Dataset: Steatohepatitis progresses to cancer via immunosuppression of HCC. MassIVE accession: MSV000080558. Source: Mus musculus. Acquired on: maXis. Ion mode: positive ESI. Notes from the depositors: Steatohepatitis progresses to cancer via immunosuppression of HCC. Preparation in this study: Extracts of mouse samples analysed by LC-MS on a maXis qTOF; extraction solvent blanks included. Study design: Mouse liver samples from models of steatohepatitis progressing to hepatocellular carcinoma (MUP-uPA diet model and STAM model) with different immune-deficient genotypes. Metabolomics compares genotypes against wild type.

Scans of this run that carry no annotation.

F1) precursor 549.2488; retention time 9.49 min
#MZ rel_int
131.069 13
177.167 3
184.072 12
391.179 4
405.211 7
405.351 5
418.176 2
419.217 4
420.219 3
421.236 8
422.251 6
433.203 16
435.208 3
450.231 2
461.191 8
493.253 8
521.256 13
522.255 4
546.358 4
547.312 5
547.452 3
549.248 100

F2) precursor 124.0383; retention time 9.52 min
#MZ rel_int
122.962 7
123.092 9
124.039 100
124.089 50

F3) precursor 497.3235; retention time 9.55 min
#MZ rel_int
98.984 14
123.120 4
138.097 4
155.009 100
173.020 25
175.033 5
229.045 41
242.115 6
292.188 4
325.303 5
355.245 4
355.334 5
408.295 4
423.275 5
423.310 5
453.332 12
454.336 6
478.367 5
479.371 6
495.309 14
495.395 5
497.327 68

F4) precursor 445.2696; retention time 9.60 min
#MZ rel_int
95.085 3
97.063 2
148.996 5
151.072 5
175.152 3
177.089 3
182.086 3
183.041 3
186.083 2
191.105 3
205.021 3
213.153 2
240.262 3
275.154 2
285.189 3
428.359 4
443.248 3
443.311 73
445.267 100

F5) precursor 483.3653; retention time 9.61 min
#MZ rel_int
83.049 1
115.036 3
137.058 1
155.014 2
188.072 1
203.108 1
215.170 1
267.098 1
310.303 1
313.273 1
335.919 1
340.200 1
351.216 1
391.315 1
423.288 1
437.376 1
466.363 1
480.337 1
480.396 1
481.280 1
481.362 13
483.365 100

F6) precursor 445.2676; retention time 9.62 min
#MZ rel_int
84.053 3
121.063 2
122.095 2
123.076 2
137.055 3
166.197 2
201.125 2
205.021 7
209.131 2
239.118 2
264.265 3
273.124 2
275.165 3
337.271 4
339.295 2
399.219 2
401.216 2
405.321 2
425.219 2
443.313 61
443.392 4
445.270 100

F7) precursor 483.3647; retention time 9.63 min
#MZ rel_int
81.072 2
115.037 5
117.025 1
127.019 1
155.007 1
183.043 1
184.075 1
192.105 1
194.187 1
197.069 1
224.030 1
313.269 1
341.302 1
341.691 1
358.424 1
391.330 1
423.288 2
480.347 2
481.281 2
481.318 5
481.360 12
483.365 100

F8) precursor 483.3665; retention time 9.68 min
#MZ rel_int
115.035 3
131.084 1
152.081 1
155.010 1
164.095 1
169.065 1
191.108 1
197.081 2
219.100 1
237.163 1
346.309 1
395.167 1
423.287 1
423.772 1
447.304 1
455.302 1
480.350 1
481.232 1
481.318 2
481.363 10
481.411 1
483.366 100

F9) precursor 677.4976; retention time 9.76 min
#MZ rel_int
337.237 3
349.270 100
350.274 27
351.278 3
353.267 5
363.249 4
677.498 96

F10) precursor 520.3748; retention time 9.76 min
#MZ rel_int
95.085 5
98.984 6
142.024 5
155.008 35
173.019 7
184.072 6
229.043 9
307.232 4
348.363 50
349.366 16
364.169 3
366.378 12
367.378 4
368.382 3
446.331 4
472.329 3
475.311 3
502.366 4
517.361 7
518.358 7
518.417 5
520.378 100

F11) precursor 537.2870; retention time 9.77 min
#MZ rel_int
86.098 4
104.106 18
125.000 5
145.082 2
184.071 23
244.148 3
376.263 2
407.220 3
421.239 5
422.245 4
435.215 2
437.269 3
449.237 3
479.250 3
493.231 3
497.285 2
509.295 11
510.291 2
521.250 2
534.348 2
535.299 7
537.286 100

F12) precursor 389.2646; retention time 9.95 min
#MZ rel_int
95.087 5
106.066 5
135.110 5
138.063 5
149.126 4
165.089 11
176.972 5
177.030 6
184.122 5
191.981 5
199.148 7
217.030 4
245.227 7
259.227 5
263.237 14
309.279 19
310.280 7
343.185 5
343.212 6
361.209 4
387.204 5
389.268 100
